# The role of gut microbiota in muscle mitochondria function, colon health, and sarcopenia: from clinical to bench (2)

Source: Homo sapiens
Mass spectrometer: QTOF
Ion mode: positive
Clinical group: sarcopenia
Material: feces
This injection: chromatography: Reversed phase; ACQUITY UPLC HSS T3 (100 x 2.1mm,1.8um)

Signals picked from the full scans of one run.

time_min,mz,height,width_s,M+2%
0.68,104.993,1.8e4,2,-
0.68,329.007,3.9e3,1,-
0.68,344.981,3.4e3,2,19
0.68,411.010,1.9e3,1,-
0.68,493.012,1.5e3,2,-
0.68,191.077,1.4e3,2,-
0.69,268.998,1.5e4,3,-
0.69,186.995,5.8e3,2,-
0.69,351.001,2.6e3,3,-
0.69,426.983,1.6e3,3,-
0.69,508.986,1.5e3,3,-
0.69,284.972,1.6e4,3,5
0.69,366.975,4.4e3,2,-
0.69,448.978,4.4e3,2,-
0.69,530.980,3.4e3,2,-
0.69,202.969,3.1e3,3,-
0.69,433.004,2.6e3,2,-
0.69,515.006,2.1e3,2,-
0.69,120.966,1.6e3,3,-
0.70,136.940,7.2e3,3,-
0.70,300.946,5.9e3,3,-
0.70,464.951,4.1e3,2,-
0.70,546.954,3.5e3,2,-
0.70,382.949,3.0e3,3,-
0.70,218.943,2.5e3,3,-
0.70,562.928,1.7e3,2,-
0.70,612.983,1.6e3,2,-
0.70,316.920,1.5e3,2,-
0.70,480.924,1.5e3,2,-
0.70,628.956,1.5e3,2,-
0.73,250.095,3.6e4,4,5
0.73,189.160,4.6e3,4,-
0.73,227.116,1.4e3,4,-
0.74,234.121,5.5e3,3,-
0.77,145.170,1.2e4,4,-
0.77,156.042,7.2e3,5,-
0.77,86.097,2.9e3,5,-
0.79,284.972,1.9e3,3,-
0.79,136.940,2.2e3,3,-
0.80,203.087,8.5e3,4,5
0.80,315.239,1.9e3,3,-
0.81,187.113,6.4e3,2,-
0.81,221.186,6.0e3,3,-
0.81,234.121,2.3e3,2,-
0.82,104.108,2.6e5,2,-
0.82,247.202,6.5e4,2,-
0.82,182.058,2.8e4,2,5
0.82,140.069,5.6e3,2,-
0.82,299.137,2.5e3,2,-
0.82,203.052,1.5e3,2,-
0.82,136.048,1.4e3,2,-
0.82,178.024,1.4e3,3,-
0.83,165.132,4.5e4,3,-
0.83,166.084,2.7e4,2,-
0.83,309.179,2.1e4,2,-
0.83,179.147,7.5e3,3,-
0.83,283.163,6.5e3,2,-
0.83,275.208,6.1e3,2,-
0.83,162.050,3.0e3,2,-
0.83,114.067,3.0e3,2,-
0.83,287.244,2.2e3,2,-
0.83,131.118,2.1e3,2,-
0.83,212.140,1.9e3,2,-
0.83,394.231,1.8e3,2,-
0.83,244.080,1.7e3,2,-
0.83,138.056,1.5e3,2,-
0.84,144.103,8.3e4,2,-
0.84,118.087,5.4e4,2,-
0.84,372.250,1.6e4,2,-
0.84,146.118,1.5e4,3,-
0.84,101.060,9.8e3,3,-
0.84,100.076,8.9e3,3,-
0.84,141.066,2.6e3,3,-
0.84,346.233,2.1e3,1,-
0.84,308.225,1.7e3,2,-
0.84,246.181,1.7e3,3,-
0.84,123.055,1.6e3,3,-
0.84,84.081,1.6e3,3,-
0.84,273.192,1.6e3,2,-
0.84,130.087,1.5e3,2,-
0.84,124.040,1.5e3,2,-
0.84,132.114,1.5e3,4,-
0.84,132.077,1.4e3,2,-
0.84,116.071,1.4e3,3,-
0.84,229.156,6.6e5,2,1
0.84,72.081,3.1e4,2,-
0.84,230.187,3.0e4,2,-
0.84,160.134,7.1e3,2,-
0.84,145.134,4.3e3,3,-
0.84,142.087,3.3e3,2,-
0.84,70.065,2.7e3,3,-
0.84,457.301,2.2e3,2,-
0.84,55.055,2.1e3,2,-
0.84,128.107,1.4e3,3,-
0.85,241.155,2.9e4,2,-
0.85,215.139,2.9e3,2,-
0.85,245.150,2.6e3,2,-
0.85,290.171,1.4e3,2,-
0.85,150.092,1.3e3,3,-
0.86,189.160,1.7e3,4,-
0.87,251.136,5.2e3,2,-
0.87,267.111,4.5e3,2,-
0.87,250.095,3.9e3,2,-
0.87,156.042,3.2e3,2,-
0.87,187.113,2.2e3,2,-
0.87,234.121,1.5e3,2,-
0.87,203.087,1.5e3,2,-
0.88,101.004,7.4e3,15,-
0.88,146.166,5.9e3,3,-
0.89,381.038,1.7e4,2,32
0.89,303.023,4.6e3,2,-
0.89,385.027,2.2e3,2,35
0.89,305.021,1.6e3,2,-
0.89,401.003,1.6e3,3,-
0.89,239.026,1.2e5,4,15
0.89,255.004,5.1e4,5,5
0.89,161.012,3.2e4,4,11
0.89,129.013,1.2e4,5,-
0.89,121.502,4.6e3,5,-
0.89,397.015,4.2e3,2,25
0.89,145.988,3.5e3,4,18
0.89,319.001,3.4e3,3,14
0.89,243.016,3.2e3,4,16
0.89,91.005,2.8e3,6,-
0.89,258.993,2.8e3,4,-
0.89,130.012,2.7e3,6,-
0.89,129.514,2.4e3,5,-
0.89,82.997,2.4e3,5,-
0.89,90.507,2.1e3,5,-
0.89,304.025,1.8e3,2,-
0.89,81.991,1.4e3,6,-
0.89,122.500,1.4e3,5,-
0.89,74.479,1.4e3,5,-
0.90,188.176,4.3e4,4,-
0.90,176.989,3.3e4,6,3
0.90,145.170,1.8e4,3,-
0.90,90.007,1.4e4,6,-
0.90,86.097,7.4e3,3,-
0.90,82.495,5.6e3,5,-
0.90,74.983,1.7e3,5,-
0.91,171.150,3.3e3,4,-
0.91,309.226,1.8e3,2,-
0.92,287.244,2.3e4,3,-
0.92,202.191,5.0e3,3,-
0.94,242.000,1.4e3,5,-
0.95,114.067,1.4e4,3,3
0.95,246.181,5.1e3,4,-
0.96,118.086,4.6e4,3,-
0.96,101.060,2.8e4,4,-
0.96,100.076,2.2e4,3,-
0.96,131.118,1.9e4,2,-
0.96,114.092,9.3e3,2,-
0.96,146.118,8.3e3,4,-
0.96,165.131,7.2e3,4,-
0.96,144.102,3.0e3,4,-
0.96,55.055,2.6e3,3,-
0.96,56.050,1.8e3,4,-
0.97,162.058,2.3e3,4,-
0.97,140.070,1.3e3,3,-
0.99,123.055,5.4e3,3,-
0.99,160.134,2.2e4,3,-
0.99,154.097,8.8e3,3,-
0.99,141.066,8.3e3,3,-
0.99,265.112,5.6e3,2,6
0.99,122.072,4.6e3,2,-
0.99,95.061,3.2e3,3,-
0.99,81.045,2.5e3,3,-
1.00,251.975,7.1e3,7,6
1.00,192.962,3.0e3,9,-
1.00,63.999,2.7e3,12,-
1.01,79.022,4.1e5,12,3
1.01,179.147,2.1e4,2,-
1.01,132.114,1.8e4,2,-
1.01,90.483,3.1e3,13,-
1.01,146.155,1.5e3,3,-
1.02,97.995,8.9e3,13,-
1.02,58.988,2.6e3,14,-
1.03,105.982,1.3e3,8,-
1.04,149.107,1.3e3,3,-
1.04,145.134,2.3e4,3,-
1.04,128.107,7.1e3,2,-
1.04,176.165,1.4e3,2,-
1.05,150.092,1.6e4,3,-
1.05,137.002,3.5e3,13,-
1.07,491.246,1.9e3,5,-
1.08,139.050,1.3e3,4,-
1.09,168.113,8.7e3,3,-
1.09,290.171,2.1e3,7,-
1.09,95.061,1.8e3,3,-
1.10,230.187,8.7e4,3,-
1.10,100.076,2.1e3,5,-
1.10,242.000,1.4e3,2,-
1.11,189.124,1.9e3,4,-
1.12,241.155,3.1e4,7,-
1.12,124.040,1.9e4,2,-
1.12,215.139,1.4e4,2,-
1.12,182.081,1.2e4,3,-
1.12,245.150,1.1e4,2,-
1.12,136.076,5.0e3,3,-
1.12,150.058,4.2e3,2,-
